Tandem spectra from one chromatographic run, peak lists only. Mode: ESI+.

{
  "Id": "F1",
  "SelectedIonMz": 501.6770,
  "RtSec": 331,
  "mz": [100.1181,114.0919,155.1319,196.1659,196.1751,209.1673,210.1465,210.1610,212.1729,228.1573,268.2153,323.2361,324.7518,326.2849,329.9333,333.2676,340.2636,341.2418,367.9460,389.8098,439.3684,446.3556],
  "intensity": [9,100,10,10,15,18,24,11,9,20,38,11,21,11,11,19,12,10,11,16,14,14]
}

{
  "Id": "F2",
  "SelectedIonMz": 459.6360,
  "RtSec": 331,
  "mz": [100.0779,100.1126,114.0926,155.1304,196.1693,205.1732,209.1647,210.1524,212.1717,213.2000,226.1900,228.1606,268.2132,322.2480,323.2335,324.7526,326.2853,333.2683,387.7559,435.3392,439.3658,453.3460],
  "intensity": [16,10,100,22,28,12,13,27,11,17,9,9,34,10,12,10,14,25,11,12,9,10]
}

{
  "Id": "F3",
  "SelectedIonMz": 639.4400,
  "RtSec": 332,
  "mz": [114.0901,228.1593,341.2462,381.3010,437.8414,453.8347,454.3339,501.8774,510.3789,510.8764,511.3775,557.9148,558.4125,564.9114,566.9190,567.4194,567.9186,573.9082,574.4143,630.4515,630.9507,631.4605],
  "intensity": [24,51,51,17,15,35,42,15,45,33,15,30,19,15,100,92,24,21,29,89,91,28]
}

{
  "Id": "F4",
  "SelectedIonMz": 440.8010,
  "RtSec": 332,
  "mz": [100.1123,114.0919,115.0963,148.1222,155.1315,184.1718,196.1717,209.1641,210.1500,212.1698,213.1960,220.1854,227.1847,228.1611,268.2121,276.7354,277.2321,279.2148,297.2580,326.2795,341.2580,436.3155],
  "intensity": [5,100,6,5,7,4,7,6,11,6,6,8,6,21,10,4,4,3,7,5,5,5]
}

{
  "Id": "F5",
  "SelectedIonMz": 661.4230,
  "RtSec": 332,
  "mz": [660.9350,661.2972,661.4382,661.4980],
  "intensity": [1,1,100,1]
}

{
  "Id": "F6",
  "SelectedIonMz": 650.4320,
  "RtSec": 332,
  "mz": [114.0909,228.1568,228.1671,341.2440,408.2851,464.8152,464.8353,465.3263,521.3659,521.8727,522.3693,529.8822,530.3857,577.4194,577.9122,578.4127,578.9080,578.9327,641.4429,641.9312,641.9501,642.4434],
  "intensity": [8,11,10,9,9,13,14,11,40,33,13,10,10,8,100,57,18,14,41,15,42,12]
}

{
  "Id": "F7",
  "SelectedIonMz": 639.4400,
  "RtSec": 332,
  "mz": [114.0930,210.1509,228.1611,341.2439,437.8413,444.8318,446.3540,453.8337,454.3324,510.3804,510.8815,511.3868,518.8914,558.4125,566.9197,567.4243,567.9214,573.9127,574.4117,630.4518,630.9536,631.4537],
  "intensity": [20,12,41,51,14,13,13,26,36,53,35,20,14,14,100,96,21,34,20,99,96,37]
}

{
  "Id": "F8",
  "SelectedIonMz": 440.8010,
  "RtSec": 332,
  "mz": [100.1158,114.0918,155.1318,170.1543,184.1722,196.1694,198.1492,209.1663,210.1508,212.1768,220.1835,227.1766,228.1623,268.2111,268.2247,276.7245,279.2059,322.2478,323.2406,326.2762,340.2612,341.2446],
  "intensity": [6,100,16,5,6,15,6,11,23,7,7,8,10,15,7,8,4,10,6,6,6,6]
}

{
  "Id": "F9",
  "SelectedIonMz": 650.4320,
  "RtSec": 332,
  "mz": [114.0922,228.1601,341.2442,408.2851,464.8263,465.3336,521.3599,521.3781,521.8719,528.3586,529.8807,530.3831,577.4199,577.9118,578.4118,578.9188,584.9001,585.3928,641.4421,641.9455,642.4368,642.4565],
  "intensity": [14,15,11,21,32,17,24,26,35,12,10,10,10,100,51,20,19,10,52,43,9,8]
}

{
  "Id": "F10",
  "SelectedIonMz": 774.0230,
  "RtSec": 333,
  "mz": [695.5051,752.5417,774.0308],
  "intensity": [1,1,100]
}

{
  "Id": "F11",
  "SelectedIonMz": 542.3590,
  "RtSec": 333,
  "mz": [114.0910,210.1500,227.1764,228.1617,266.2126,284.2253,297.2213,341.2389,341.2534,392.2852,392.3004,393.2758,393.2899,394.2764,397.3052,398.3148,410.3049,411.2870,412.2859,414.3362,524.3704,525.3768],
  "intensity": [65,100,17,97,62,14,17,17,23,15,13,73,24,20,53,17,19,62,11,11,96,35]
}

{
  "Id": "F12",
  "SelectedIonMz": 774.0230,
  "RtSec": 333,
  "mz": [695.5156,766.5455,774.0295],
  "intensity": [1,1,100]
}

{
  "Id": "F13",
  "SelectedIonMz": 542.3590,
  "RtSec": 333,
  "mz": [114.0913,209.1667,210.1506,227.1753,228.1606,229.1740,245.1878,266.2136,266.2239,297.2230,341.2470,392.2892,393.2732,393.3018,394.2765,397.3080,410.3108,411.2894,412.2902,414.3331,524.3703,525.3714],
  "intensity": [79,11,64,16,83,10,13,42,12,9,58,29,50,9,15,44,10,67,12,10,100,30]
}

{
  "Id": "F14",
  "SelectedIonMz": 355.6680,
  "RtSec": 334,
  "mz": [91.0554,107.0888,112.0889,114.0913,116.0733,118.0652,120.0766,135.0687,136.0775,146.0575,146.0649,158.0936,159.1003,165.0563,175.1197,177.1084,182.1534,186.0555,201.1001,203.0817,254.1250,305.1661],
  "intensity": [25,19,16,17,14,14,17,30,44,13,19,18,23,34,29,14,38,13,100,27,24,17]
}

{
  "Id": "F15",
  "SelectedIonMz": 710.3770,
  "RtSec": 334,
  "mz": [158.0961,159.0977,481.6829,512.2863,529.3121,530.3260,559.3463,653.9521,666.3925,680.9662,693.4316,699.4845,702.0297],
  "intensity": [28,56,40,46,86,46,66,100,49,56,32,65,36]
}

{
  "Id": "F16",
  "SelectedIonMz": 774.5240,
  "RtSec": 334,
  "mz": [687.3443,753.0657,774.5306],
  "intensity": [1,1,100]
}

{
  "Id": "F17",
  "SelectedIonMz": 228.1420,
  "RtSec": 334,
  "mz": [114.0916,159.0856,170.0983,171.1017,184.1135,185.1168,198.1288,199.1365,200.1413,212.1421,213.1459,213.1583],
  "intensity": [7,2,4,5,5,7,13,100,7,14,5,5]
}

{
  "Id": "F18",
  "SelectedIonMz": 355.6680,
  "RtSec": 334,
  "mz": [79.0586,93.0705,100.1128,114.0916,120.0817,123.0461,135.0668,136.0741,146.0643,156.1004,158.0991,159.1064,165.0591,175.1176,176.0912,182.1555,201.0990,203.0846,273.1532,305.1683,320.1852,320.2508],
  "intensity": [15,19,13,13,22,38,36,49,15,12,19,16,15,35,13,30,100,17,12,19,19,13]
}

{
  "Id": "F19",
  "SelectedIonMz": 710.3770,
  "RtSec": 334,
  "mz": [146.0575,158.0966,207.1474,274.1541,376.1951,391.2162,444.2124,487.3087,529.3076,530.2880,545.5907,559.3539,599.3398,609.9022,615.9084,653.9688,654.4563,664.3105,674.4250,689.9446,692.9855,696.7103],
  "intensity": [38,55,49,47,41,36,44,46,39,41,45,100,41,48,46,50,56,39,45,41,40,42]
}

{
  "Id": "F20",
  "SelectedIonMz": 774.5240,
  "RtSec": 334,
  "mz": [752.5638,752.5861,766.5491,774.5301],
  "intensity": [1,1,1,100]
}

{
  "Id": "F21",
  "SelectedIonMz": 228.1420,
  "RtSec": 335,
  "mz": [93.0708,114.0909,136.0730,156.0920,157.0907,170.0943,171.1016,171.1126,172.1012,172.1090,184.1091,184.1171,185.1191,185.1283,186.1347,198.1325,199.1372,200.1443,212.1038,212.1456,213.1512,214.1586],
  "intensity": [3,4,3,3,7,3,11,10,4,10,6,6,14,7,8,12,100,26,5,82,73,14]
}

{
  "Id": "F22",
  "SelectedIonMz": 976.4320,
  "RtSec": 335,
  "mz": [580.2430,608.2375,671.2860,754.3212,755.3076,756.3065,772.3301,773.3335,812.3298,886.3938,913.3940,914.3958,930.4200,931.4057,932.4025,941.3891,948.4246,949.4410,958.4112,959.4064,960.4017,976.4211],
  "intensity": [1,1,2,1,4,1,6,3,1,1,1,1,1,2,2,2,2,1,37,45,11,100]
}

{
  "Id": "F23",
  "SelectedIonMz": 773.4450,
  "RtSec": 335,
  "mz": [773.4514,773.5241,773.5593],
  "intensity": [100,1,1]
}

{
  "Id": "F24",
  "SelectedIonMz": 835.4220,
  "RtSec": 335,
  "mz": [425.2056,570.2574,817.4139,818.4186,835.4253],
  "intensity": [2,2,30,14,100]
}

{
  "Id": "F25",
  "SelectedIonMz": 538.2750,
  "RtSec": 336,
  "mz": [114.0890,114.0958,268.2197],
  "intensity": [100,95,88]
}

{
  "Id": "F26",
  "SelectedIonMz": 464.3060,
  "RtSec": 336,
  "mz": [114.0922,155.1293,196.1725,209.1664,210.1517,212.1729,213.2014,220.1845,227.1739,228.1595,268.2161,276.7269,323.2387,324.7591,326.2754,326.2899,333.2649,341.2477,389.8059,435.3356,439.3676,464.3098],
  "intensity": [89,7,9,13,16,9,7,9,9,14,11,9,13,19,6,8,7,8,11,8,16,100]
}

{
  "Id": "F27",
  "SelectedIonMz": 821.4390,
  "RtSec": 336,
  "mz": [146.0617,315.1153,411.2211,556.2803,675.2935,803.4349,804.4375,821.4448],
  "intensity": [1,3,2,1,1,33,13,100]
}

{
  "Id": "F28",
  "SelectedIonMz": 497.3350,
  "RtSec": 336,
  "mz": [100.0735,114.0924,196.1657,209.1615,209.1761,210.1501,214.1454,228.1576,268.2130,268.2316,268.7171,275.2081,323.2375,324.7505,324.7626,325.2607,326.2852,333.2722,341.2479,389.8089,439.3555,440.3635],
  "intensity": [12,100,12,11,12,13,10,22,37,9,16,9,16,15,13,28,14,12,11,15,8,12]
}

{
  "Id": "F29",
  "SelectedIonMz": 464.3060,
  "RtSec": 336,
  "mz": [114.0915,196.1689,209.1635,210.1456,212.1749,213.1968,220.1855,227.1758,228.1604,268.2124,268.2223,268.7195,276.7293,322.2501,323.2369,324.7591,326.2838,333.2740,341.2492,389.8136,439.3654,446.8486],
  "intensity": [100,8,12,11,10,6,9,7,21,21,12,10,12,14,12,14,7,6,9,7,12,6]
}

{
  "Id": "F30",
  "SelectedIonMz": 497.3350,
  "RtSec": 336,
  "mz": [100.0760,114.0917,196.1704,210.1536,213.1976,220.1844,227.1828,228.1594,268.2133,268.7221,275.2099,276.7279,322.2515,324.7492,324.7618,325.2563,333.2677,341.2457,435.3319,439.3654,446.3560,447.3747],
  "intensity": [16,100,22,19,13,15,11,36,49,13,12,22,17,20,40,14,16,30,15,15,17,11]
}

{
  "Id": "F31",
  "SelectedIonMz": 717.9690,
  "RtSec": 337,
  "mz": [717.4497,717.4796,717.9803,718.2778,718.3410,718.4185],
  "intensity": [1,2,100,1,1,1]
}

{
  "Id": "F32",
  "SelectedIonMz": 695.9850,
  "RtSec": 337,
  "mz": [228.1626,324.7599,341.2456,355.2238,454.3289,510.3689,510.8793,566.9207,567.4219,573.9066,614.9582,623.4605,623.4856,623.9634,624.4642,630.4460,630.4637,630.9495,631.4695,686.9951,687.4922,687.9990],
  "intensity": [18,9,21,8,25,10,12,25,33,12,10,39,16,48,20,21,9,14,10,82,100,25]
}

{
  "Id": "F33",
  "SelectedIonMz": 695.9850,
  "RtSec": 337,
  "mz": [114.0896,228.1592,341.2472,453.8367,454.3321,510.3771,510.8781,557.9164,566.9197,567.4113,567.4319,573.9085,575.4302,623.4603,623.9662,624.4661,630.4518,630.9564,686.9937,687.4958,687.9970,688.4871],
  "intensity": [10,21,21,9,18,19,12,10,29,14,18,9,9,66,48,23,31,20,100,83,46,10]
}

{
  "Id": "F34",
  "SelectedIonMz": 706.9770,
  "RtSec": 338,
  "mz": [228.1605,341.2509,464.8252,521.3746,521.8701,577.9116,578.4152,578.9166,585.4141,586.4200,586.9329,634.4548,634.9554,635.4614,641.4449,641.9362,642.4493,642.9615,697.9713,697.9959,698.4828,698.9878],
  "intensity": [14,16,11,32,28,71,19,11,10,20,13,100,50,20,30,19,16,10,36,67,71,32]
}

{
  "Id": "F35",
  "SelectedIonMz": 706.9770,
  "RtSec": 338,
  "mz": [228.1606,341.2445,408.2820,464.8249,521.3716,521.8710,577.4222,577.9017,577.9208,578.4146,578.9158,586.9214,634.4485,634.9500,635.4585,641.4307,641.9449,643.4694,697.9819,698.4814,698.9835,706.9875],
  "intensity": [2,2,2,2,3,3,2,4,3,3,2,2,6,9,2,2,2,2,12,9,4,100]
}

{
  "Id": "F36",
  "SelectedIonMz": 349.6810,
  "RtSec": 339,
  "mz": [72.0812,84.0810,91.0537,112.1151,114.0936,118.0664,118.0743,119.0571,120.0824,123.0419,130.0887,135.0679,136.0652,136.0801,146.0617,147.0459,147.0592,147.1145,165.0546,200.1114,257.1681,314.2213],
  "intensity": [32,32,9,6,10,51,11,6,7,6,12,15,6,12,100,8,8,13,6,6,7,8]
}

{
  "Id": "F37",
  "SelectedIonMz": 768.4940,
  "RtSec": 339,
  "mz": [89.0610,99.0811,113.1036,133.0796,133.0862,134.0889,143.1159,175.1007,177.1133,187.1394,221.1440,231.1528,231.1631,265.1682,275.1885,319.2095,507.2518,659.4863,751.4634,751.4932,752.4730,760.9633],
  "intensity": [38,15,10,30,86,14,8,10,73,11,22,15,17,10,37,10,10,9,100,49,87,14]
}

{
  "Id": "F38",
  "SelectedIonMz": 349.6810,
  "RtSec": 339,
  "mz": [72.0793,83.0882,91.0537,100.1136,114.0874,118.0672,118.0768,123.0446,129.1010,130.0866,135.0756,146.0612,147.1129,155.0901,173.0889,177.0989,188.1523,192.1096,198.1838,213.2000,333.1828,333.2068],
  "intensity": [13,9,11,18,9,46,14,14,17,18,21,100,20,13,11,9,9,8,8,8,8,10]
}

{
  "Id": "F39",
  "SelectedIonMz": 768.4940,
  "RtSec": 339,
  "mz": [89.0566,89.0647,113.0933,113.1013,131.0696,133.0867,143.1077,177.1109,177.1187,221.1386,231.1611,232.1621,239.1568,265.1684,275.1893,319.2128,469.3044,513.3224,557.3660,699.6383,751.4644,752.4775],
  "intensity": [11,12,12,12,10,100,11,29,17,20,20,11,12,11,22,19,14,16,11,13,92,97]
}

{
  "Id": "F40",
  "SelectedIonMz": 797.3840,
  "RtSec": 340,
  "mz": [356.1959,519.2604,520.2640,797.3877],
  "intensity": [4,100,24,85]
}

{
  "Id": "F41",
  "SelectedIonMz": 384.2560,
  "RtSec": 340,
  "mz": [96.0794,100.1134,110.0625,114.0885,114.0960,117.1381,138.1271,148.1231,182.1562,196.1720,209.1649,210.1500,210.1729,211.1630,213.1958,220.1835,226.1929,227.1780,322.2502,323.2412,326.2804,340.2640],
  "intensity": [24,99,29,94,88,34,37,47,59,60,100,93,26,24,50,32,31,45,68,37,35,26]
}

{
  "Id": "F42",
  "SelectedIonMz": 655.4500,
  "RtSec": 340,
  "mz": [114.0910,228.1603,283.2428,323.2409,340.2575,341.2410,341.2549,393.2783,410.3040,411.2871,411.3081,414.3441,509.4108,510.3940,511.3982,524.3722,525.3669,619.4374,624.9601,637.4537,637.9324,638.4644],
  "intensity": [5,43,4,4,5,16,14,12,7,8,5,3,4,19,4,30,5,4,3,100,3,46]
}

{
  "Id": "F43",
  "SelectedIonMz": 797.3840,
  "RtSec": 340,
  "mz": [279.1341,356.1969,519.2604,520.2633,797.3880],
  "intensity": [4,4,100,27,85]
}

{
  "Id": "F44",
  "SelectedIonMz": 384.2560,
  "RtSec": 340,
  "mz": [83.0851,100.1129,101.1267,111.0459,114.0919,138.1332,148.1228,182.1537,196.1662,196.1782,209.1646,209.1752,210.1515,211.1555,213.1893,213.2001,227.1812,265.2319,266.2129,267.2159,322.2435,340.2591],
  "intensity": [28,72,14,13,100,29,47,14,42,27,14,31,67,16,22,44,23,16,34,16,39,17]
}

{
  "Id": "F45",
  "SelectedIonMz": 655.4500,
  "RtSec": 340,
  "mz": [114.0925,210.1440,210.1537,228.1607,229.1631,341.2440,342.2505,393.2821,397.3102,410.2967,411.2886,414.3366,506.3627,510.3957,511.4066,523.3795,524.3768,525.3710,619.4380,637.4532,638.4562,647.4614],
  "intensity": [11,5,4,17,4,16,4,6,12,5,7,4,8,28,4,6,20,4,5,100,34,7]
}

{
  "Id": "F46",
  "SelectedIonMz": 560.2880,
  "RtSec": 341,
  "mz": [560.3080,560.3753],
  "intensity": [100,1]
}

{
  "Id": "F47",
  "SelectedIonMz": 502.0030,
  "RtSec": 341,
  "mz": [114.0914,196.1748,209.1655,210.1482,213.1966,220.1853,228.1584,268.2166,268.7145,268.7293,276.7218,322.2503,324.7545,324.7674,325.2605,333.2704,341.2450,381.3054,381.8048,389.8161,436.3187,439.3692],
  "intensity": [100,11,12,24,9,9,15,42,17,15,12,12,15,10,13,21,17,25,13,17,11,15]
}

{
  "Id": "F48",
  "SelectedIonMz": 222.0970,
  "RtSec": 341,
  "mz": [165.0705,165.0768,179.0850,191.0777,192.0824,206.0939,206.1040,207.1068,208.1033,208.1126,220.1121],
  "intensity": [8,3,4,4,2,5,10,100,4,7,4]
}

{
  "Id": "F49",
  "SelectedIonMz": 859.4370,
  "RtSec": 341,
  "mz": [156.0779,229.1273,437.1749,471.3635,592.2568,592.2764,593.2689,811.1642,836.0597,841.4026,841.4316,842.4136,850.6052,854.0345,859.4347],
  "intensity": [2,1,1,1,2,1,1,2,1,1,1,2,1,1,100]
}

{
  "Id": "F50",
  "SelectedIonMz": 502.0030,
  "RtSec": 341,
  "mz": [100.1129,114.0914,209.1635,210.1478,212.1720,227.1779,228.1613,268.2151,276.7238,322.2497,324.7543,325.2567,326.2814,333.2686,341.2393,341.2596,381.3009,389.8134,405.3087,435.3376,436.3213,439.3691],
  "intensity": [9,100,12,18,10,11,29,43,16,16,27,12,10,15,13,13,13,14,10,12,13,10]
}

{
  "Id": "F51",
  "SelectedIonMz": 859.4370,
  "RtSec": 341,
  "mz": [329.1328,351.2426,430.1644,447.1957,447.2222,479.7338,568.3226,571.6171,588.7347,592.2590,593.3303,620.3911,655.5319,657.2639,686.3572,751.3867,781.0620,781.7102,841.4208,859.4348],
  "intensity": [1,1,1,1,1,1,1,1,1,3,1,1,1,1,1,1,1,1,1,100]
}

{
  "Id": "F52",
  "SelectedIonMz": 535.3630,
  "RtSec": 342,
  "mz": [114.0892,114.0974,196.1715,210.1522,214.1452,228.1626,268.2154,275.6993,323.2413,324.7575,326.2732,333.2690,341.2369,342.2635,381.2949,389.8031,390.3219,437.8340,439.3647,444.3396,446.3531,492.3860],
  "intensity": [100,68,31,91,28,33,67,25,44,57,25,49,43,29,31,24,72,31,36,27,24,37]
}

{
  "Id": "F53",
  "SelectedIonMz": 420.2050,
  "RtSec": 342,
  "mz": [105.0161,105.0755,114.0937,120.0896,129.1152,149.0227,182.1671,183.1305,189.0535,191.0737,207.0716,209.1636,210.1439,221.0879,222.1821,224.1125,229.2093,249.1110,277.0748,290.1592,333.2120,341.2434],
  "intensity": [10,11,100,12,15,16,13,11,21,20,32,11,16,16,11,13,14,13,22,15,16,15]
}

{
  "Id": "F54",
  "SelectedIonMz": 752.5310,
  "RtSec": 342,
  "mz": [114.0904,228.1531,341.2500,354.2431,454.3333,510.3759,553.7177,566.9253,567.4230,623.4524,623.4774,623.9579,630.4469,680.0046,680.5021,686.9971,687.5071,743.5328,744.0198,744.0441,744.5398,752.5404],
  "intensity": [1,1,1,1,2,1,1,2,1,1,1,2,1,4,2,2,1,8,4,9,6,100]
}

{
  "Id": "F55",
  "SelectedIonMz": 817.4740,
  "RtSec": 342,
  "mz": [283.1543,631.4365,649.9156,808.5757,817.4770],
  "intensity": [1,1,1,1,100]
}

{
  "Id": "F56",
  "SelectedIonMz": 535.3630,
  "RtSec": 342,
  "mz": [100.0770,100.1110,114.0929,209.1683,210.1498,268.2086,268.2230,323.2351,324.7570,327.2828,340.2646,381.3004,389.8257,405.3256,439.3708,440.3710,443.0070,446.3572,446.8551,456.3864,487.0385,535.3583],
  "intensity": [50,29,100,22,63,53,28,29,26,17,19,22,19,17,23,23,23,19,22,17,17,20]
}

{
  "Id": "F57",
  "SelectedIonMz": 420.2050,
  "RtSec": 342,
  "mz": [72.0810,84.0821,86.0985,114.0906,114.0988,129.1028,133.1055,134.1075,136.0755,146.0582,147.0644,148.1309,166.0865,207.0614,207.0739,210.1468,222.1811,277.0712,290.1492,326.2852,332.1391,366.2777],
  "intensity": [36,36,27,97,35,83,32,29,39,99,52,27,26,38,26,29,26,100,49,25,28,28]
}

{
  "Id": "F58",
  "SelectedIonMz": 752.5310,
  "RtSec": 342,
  "mz": [114.0937,341.2466,358.2704,454.3276,566.9211,567.4205,623.4592,623.9600,630.4539,630.9539,679.9940,680.0266,680.5032,681.0063,686.9932,687.4983,688.0052,734.5142,743.5345,744.0328,744.5392,752.5387],
  "intensity": [2,2,1,2,1,2,2,2,1,1,1,2,5,1,2,2,1,1,11,10,5,100]
}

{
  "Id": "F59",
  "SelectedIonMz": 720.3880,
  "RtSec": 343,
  "mz": [146.0612,274.1564,310.1773,336.1574,455.2297,702.3865,703.3895,720.3965],
  "intensity": [2,2,7,2,11,73,33,100]
}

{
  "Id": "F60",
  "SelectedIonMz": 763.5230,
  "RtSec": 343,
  "mz": [341.2477,577.9019,577.9252,578.4149,634.4431,634.4669,634.9536,642.9640,690.9927,691.4929,691.5162,691.9995,697.9880,698.4884,698.9793,754.5276,755.0109,755.0414,755.5311,755.5651,756.0316,763.5311],
  "intensity": [1,1,1,1,2,1,1,1,3,2,1,1,2,1,1,4,2,3,3,1,2,100]
}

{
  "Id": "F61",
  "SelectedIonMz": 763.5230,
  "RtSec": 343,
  "mz": [228.1604,341.2457,577.9153,578.4111,578.9156,584.8994,634.4479,634.9466,635.4480,641.4368,641.9510,642.9638,691.0004,691.5040,697.9939,698.4781,754.5278,755.0284,755.5317,755.5621,756.0316,763.5314],
  "intensity": [1,1,1,1,1,1,2,1,1,1,1,1,2,3,1,1,6,6,2,1,1,100]
}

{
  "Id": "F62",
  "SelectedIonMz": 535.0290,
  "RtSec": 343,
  "mz": [114.0911,209.1599,210.1530,213.1998,228.1627,242.1340,245.1873,268.2132,311.2489,324.7560,325.2561,326.2701,333.2713,367.9478,389.8220,437.8333,439.3609,444.3341,446.3566,446.8609,500.8832,502.8933],
  "intensity": [67,13,100,24,21,13,13,54,16,34,15,12,14,24,14,12,15,13,24,13,28,20]
}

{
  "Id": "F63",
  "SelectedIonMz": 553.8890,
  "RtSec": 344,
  "mz": [114.0919,210.1462,228.1600,268.2168,314.2795,324.7585,324.7752,325.2572,333.2776,341.2462,358.2705,377.3039,381.3027,381.7980,388.2886,389.8140,397.2882,424.3209,453.8320,454.3323,481.3733,481.8820],
  "intensity": [100,26,62,55,16,74,16,20,15,58,28,15,32,26,19,32,15,22,18,31,36,48]
}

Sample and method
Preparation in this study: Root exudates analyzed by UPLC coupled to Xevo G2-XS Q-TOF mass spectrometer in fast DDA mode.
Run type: pooled QC
Data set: CoverCrop RootExudates LCMS/MS DDA
